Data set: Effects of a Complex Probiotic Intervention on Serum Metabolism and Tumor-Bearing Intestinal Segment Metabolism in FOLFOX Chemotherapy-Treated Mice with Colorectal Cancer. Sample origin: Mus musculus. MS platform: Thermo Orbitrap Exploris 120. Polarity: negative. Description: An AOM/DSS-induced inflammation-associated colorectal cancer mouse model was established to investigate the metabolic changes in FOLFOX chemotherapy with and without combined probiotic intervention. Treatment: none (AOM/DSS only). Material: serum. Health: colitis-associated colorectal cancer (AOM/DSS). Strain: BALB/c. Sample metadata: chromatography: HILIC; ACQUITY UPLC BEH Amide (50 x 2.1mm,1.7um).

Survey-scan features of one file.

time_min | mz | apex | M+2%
2.93 | 202.071 | 1.8e5 | -
2.93 | 325.097 | 1.2e5 | -
2.93 | 185.056 | 1.2e5 | -
2.93 | 285.082 | 1.1e5 | -
2.93 | 163.024 | 9.4e4 | -
2.93 | 321.079 | 9.1e4 | -
2.93 | 158.045 | 6.6e4 | -
2.93 | 225.112 | 6.1e4 | -
2.93 | 219.006 | 4.8e4 | -
2.94 | 326.145 | 4.3e5 | -
2.94 | 102.056 | 2.4e5 | -
2.94 | 234.975 | 1.2e5 | -
2.94 | 199.010 | 1.1e5 | -
2.94 | 446.001 | 9.9e4 | -
2.94 | 374.990 | 4.3e4 | -
2.95 | 208.984 | 4.2e5 | -
2.95 | 275.031 | 3.9e5 | -
2.95 | 261.028 | 3.0e5 | -
2.95 | 302.072 | 1.7e5 | -
2.95 | 452.081 | 1.6e5 | -
2.95 | 119.976 | 1.5e5 | -
2.95 | 402.088 | 9.5e4 | -
2.95 | 299.258 | 5.2e4 | -
2.95 | 129.055 | 4.6e4 | -
2.97 | 341.083 | 1.1e6 | -
2.97 | 274.060 | 2.7e5 | -
2.97 | 325.087 | 1.9e5 | -
2.97 | 204.087 | 9.8e4 | -
2.97 | 398.122 | 8.8e4 | -
2.97 | 325.124 | 7.8e4 | -
2.97 | 136.862 | 7.0e4 | -
2.97 | 224.958 | 5.2e4 | -
2.97 | 323.134 | 4.6e4 | -
2.97 | 118.075 | 3.6e4 | -
2.98 | 199.037 | 1.6e6 | -
2.98 | 132.867 | 2.3e5 | -
2.98 | 314.064 | 2.3e5 | -
2.98 | 134.864 | 1.9e5 | -
2.98 | 365.088 | 1.1e5 | -
2.98 | 316.060 | 7.1e4 | -
2.98 | 307.263 | 5.6e4 | -
2.98 | 294.178 | 4.9e4 | -
2.98 | 293.068 | 3.7e4 | -
2.99 | 766.925 | 4.8e5 | -
2.99 | 736.915 | 4.2e5 | -
2.99 | 765.918 | 2.9e5 | -
2.99 | 736.410 | 2.0e5 | -
2.99 | 162.939 | 1.8e5 | -
2.99 | 378.240 | 9.1e4 | -
2.99 | 335.078 | 6.5e4 | -
2.99 | 306.087 | 6.4e4 | -
2.99 | 162.982 | 4.9e4 | -
3.00 | 328.106 | 4.6e5 | -
3.00 | 769.949 | 3.2e5 | -
3.00 | 739.938 | 2.6e5 | -
3.00 | 307.083 | 2.3e5 | -
3.00 | 277.073 | 1.9e5 | -
3.00 | 738.930 | 1.2e5 | -
3.01 | 278.087 | 1.3e6 | -
3.01 | 528.277 | 8.1e5 | -
3.01 | 180.066 | 6.8e5 | -
3.01 | 260.077 | 4.3e5 | -
3.01 | 189.066 | 3.7e5 | -
3.01 | 225.061 | 1.4e5 | -
3.01 | 310.150 | 1.1e5 | -
3.01 | 159.029 | 1.1e5 | -
3.01 | 281.087 | 1.0e5 | -
3.01 | 140.035 | 8.9e4 | -
3.01 | 263.058 | 8.7e4 | -
3.01 | 361.131 | 7.8e4 | -
3.01 | 161.036 | 7.2e4 | -
3.01 | 122.024 | 5.4e4 | -
3.01 | 216.077 | 4.9e4 | -
3.02 | 119.035 | 1.4e6 | -
3.02 | 271.106 | 7.2e5 | -
3.02 | 87.008 | 5.7e5 | -
3.02 | 177.040 | 3.8e5 | -
3.02 | 278.043 | 2.6e5 | -
3.02 | 217.022 | 2.5e5 | -
3.02 | 412.956 | 2.2e5 | -
3.02 | 314.979 | 2.0e5 | -
3.02 | 198.074 | 1.9e5 | -
3.02 | 218.021 | 1.8e5 | -
3.02 | 179.038 | 1.8e5 | -
3.02 | 223.081 | 1.6e5 | -
3.02 | 360.105 | 1.6e5 | -
3.02 | 262.092 | 1.5e5 | -
3.02 | 352.212 | 1.5e5 | -
3.02 | 147.029 | 1.3e5 | -
3.02 | 221.154 | 1.3e5 | -
3.02 | 237.061 | 1.1e5 | -
3.02 | 200.032 | 9.2e4 | -
3.02 | 313.113 | 9.1e4 | -
3.02 | 207.050 | 8.3e4 | -
3.02 | 465.968 | 6.7e4 | -
3.02 | 134.047 | 6.3e4 | -
3.02 | 768.811 | 6.2e4 | -
3.02 | 132.946 | 6.2e4 | -
3.02 | 149.944 | 6.1e4 | -
3.02 | 315.998 | 4.9e4 | -
